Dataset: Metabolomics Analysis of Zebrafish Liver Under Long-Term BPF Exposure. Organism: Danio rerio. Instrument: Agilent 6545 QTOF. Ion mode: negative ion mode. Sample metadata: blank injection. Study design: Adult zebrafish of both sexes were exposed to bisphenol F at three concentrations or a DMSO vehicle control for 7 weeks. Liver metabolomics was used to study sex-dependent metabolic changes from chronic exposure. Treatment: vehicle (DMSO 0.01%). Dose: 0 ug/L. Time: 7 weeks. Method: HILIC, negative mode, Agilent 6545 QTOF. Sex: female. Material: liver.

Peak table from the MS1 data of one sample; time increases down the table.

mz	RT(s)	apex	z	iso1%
196.0	20	2.9e2	-	-
85.0	35	3.0e2	-	-
279.9	38	4.1e2	-	-
101.1	39	3.8e2	-	-
256.2	40	4.1e2	-	-
136.0	40	3.9e2	-	-
293.0	40	3.2e2	-	-
239.1	40	2.8e2	-	-
265.1	45	2.5e2	-	-
293.1	46	4.3e2	-	-
136.0	47	3.5e2	-	-
174.0	50	4.0e2	-	-
338.9	50	3.7e2	-	-
210.9	50	3.5e2	-	-
499.2	50	3.2e2	-	-
136.0	51	4.4e2	-	-
966.0	55	2.6e2	-	-
101.1	56	3.9e2	-	-
771.5	56	3.8e2	-	-
745.5	57	4.1e2	-	-
323.2	57	3.0e2	-	-
238.1	57	2.8e2	-	-
297.2	61	3.6e2	-	-
810.5	62	3.8e2	-	-
336.2	62	3.6e2	-	-
221.2	62	3.1e2	-	-
814.5	63	4.3e2	-	-
513.3	63	3.7e2	-	-
239.1	63	3.6e2	-	-
197.1	65	4.3e2	-	-
838.5	65	4.1e2	-	-
364.2	70	3.2e2	-	-
873.7	70	2.6e2	-	-
101.1	71	3.8e2	-	-
155.1	73	4.3e2	-	-
481.2	73	4.0e2	-	-
264.1	77	3.8e2	-	-
173.0	80	3.8e2	-	-
147.0	82	3.4e2	-	-
513.2	82	3.1e2	-	-
346.9	82	2.9e2	-	-
210.9	83	3.5e2	-	-
138.0	83	2.5e2	-	-
783.2	85	4.0e2	-	-
742.4	86	3.6e2	-	-
107.9	87	3.3e2	-	-
109.0	92	4.1e2	-	-
284.3	92	3.0e2	-	-
194.9	92	2.5e2	-	-
75.0	93	3.0e2	-	-
338.9	94	3.1e2	-	-
106.0	96	3.1e2	-	-
139.0	98	2.6e2	-	-
171.1	100	2.7e2	-	-
850.6	101	4.1e2	-	-
168.1	101	4.1e2	-	-
846.6	101	3.4e2	-	-
171.0	102	4.2e2	-	-
764.5	102	3.5e2	-	-
276.9	103	4.0e2	-	-
869.6	103	2.9e2	-	-
257.9	104	3.4e2	-	-
848.6	104	2.9e2	-	-
966.0	105	2.9e2	-	-
150.0	106	3.6e2	-	-
256.2	111	4.4e2	-	-
125.9	112	3.6e2	-	-
210.0	115	3.5e2	-	-
89.0	115	2.9e2	-	-
339.2	118	3.7e2	-	-
499.2	120	3.7e2	-	-
101.1	122	4.1e2	-	-
256.2	125	3.8e2	-	-
177.0	127	4.0e2	-	-
105.0	127	3.5e2	-	-
210.9	127	3.3e2	-	-
127.0	128	3.2e2	-	-
93.0	128	2.6e2	-	-
256.2	131	3.5e2	-	-
101.0	133	3.9e2	-	-
477.2	134	3.3e2	-	-
228.1	135	3.2e2	-	-
106.0	137	3.8e2	-	-
256.2	137	3.8e2	-	-
411.1	137	3.0e2	-	-
265.1	139	2.9e2	-	-
137.0	140	4.2e2	-	-
966.0	140	2.5e2	-	-
335.9	143	4.0e2	-	-
136.0	143	3.9e2	-	-
256.2	143	3.9e2	-	-
396.9	144	3.6e2	-	-
343.1	144	3.4e2	-	-
284.3	145	3.6e2	-	-
485.1	147	3.9e2	-	-
101.1	147	3.3e2	-	-
350.2	149	2.9e2	-	-
537.2	150	3.2e2	-	-
173.0	150	3.0e2	-	-
191.0	151	3.2e2	-	-
136.0	152	3.4e2	-	-
338.9	155	3.8e2	-	-
126.9	155	3.3e2	-	-
101.1	162	3.5e2	-	-
273.1	162	3.5e2	-	-
313.9	162	3.1e2	-	-
966.0	162	3.0e2	-	-
256.2	163	3.9e2	-	-
93.0	163	2.6e2	-	-
236.0	164	3.3e2	-	-
254.0	164	2.6e2	-	-
101.0	166	4.2e2	-	-
329.1	167	3.8e2	-	-
312.1	168	3.1e2	-	-
101.1	173	4.3e2	-	-
256.2	173	4.2e2	-	-
485.1	173	3.5e2	-	-
150.0	173	3.3e2	-	-
174.0	173	2.7e2	-	-
187.0	174	4.0e2	-	-
136.0	175	3.7e2	-	-
93.0	178	3.4e2	-	-
217.1	178	3.0e2	-	-
470.0	178	2.3e2	-	-
338.9	179	3.2e2	-	-
183.0	180	2.9e2	-	-
71.0	182	4.1e2	-	-
411.1	182	2.9e2	-	-
85.0	183	3.2e2	-	-
339.2	184	2.2e2	-	-
335.9	186	3.8e2	-	-
238.1	187	3.2e2	-	-
101.0	189	3.9e2	-	-
396.9	189	3.5e2	-	-
279.0	189	3.3e2	-	-
212.0	190	3.7e2	-	-
293.1	194	4.3e2	-	-
101.0	194	4.1e2	-	-
256.2	194	3.7e2	-	-
125.9	197	3.1e2	-	-
485.1	197	2.9e2	-	-
180.0	200	3.5e2	-	-
305.0	201	3.9e2	-	-
338.9	201	2.7e2	-	-
157.1	202	4.3e2	-	-
101.1	203	4.0e2	-	-
322.1	205	3.8e2	-	-
136.0	205	3.7e2	-	-
238.1	205	2.7e2	-	-
437.2	206	3.7e2	-	-
314.1	207	2.4e2	-	-
392.1	210	3.5e2	-	-
338.9	210	2.7e2	-	-
414.9	212	3.8e2	-	-
173.0	212	3.7e2	-	-
101.0	212	3.6e2	-	-
281.0	212	3.5e2	-	-
359.0	216	3.1e2	-	-
85.0	217	3.7e2	-	-
474.8	219	3.5e2	-	-
396.9	220	3.8e2	-	-
174.0	221	3.3e2	-	-
284.3	221	2.7e2	-	-
125.9	222	2.7e2	-	-
352.1	223	2.7e2	-	-
143.1	224	4.3e2	-	-
101.1	224	3.7e2	-	-
87.0	228	4.0e2	-	-
101.0	229	3.9e2	-	-
503.2	229	2.9e2	-	-
143.1	232	4.0e2	-	-
189.0	232	4.0e2	-	-
329.0	232	3.0e2	-	-
256.2	233	3.7e2	-	-
157.1	235	4.3e2	-	-
184.1	238	4.4e2	-	-
254.0	238	3.9e2	-	-
125.9	242	2.9e2	-	-
188.1	250	3.7e2	-	-
254.0	252	3.4e2	-	-
470.2	253	4.3e2	-	-
173.0	253	2.8e2	-	-
87.0	255	3.1e2	-	-
89.0	256	3.8e2	-	-
215.1	256	3.3e2	-	-
449.0	256	2.6e2	-	-
256.2	257	3.2e2	-	-
105.9	257	3.2e2	-	-
494.1	258	4.2e2	-	-
311.2	259	3.5e2	-	-
258.9	259	3.1e2	-	-
85.0	261	3.0e2	-	-
524.7	264	3.1e2	-	-
325.2	264	2.7e2	-	-
256.1	267	3.7e2	-	-
501.7	267	2.8e2	-	-
140.1	268	2.7e2	-	-
414.9	268	2.3e2	-	-
272.9	270	2.8e2	-	-
123.9	271	3.4e2	-	-
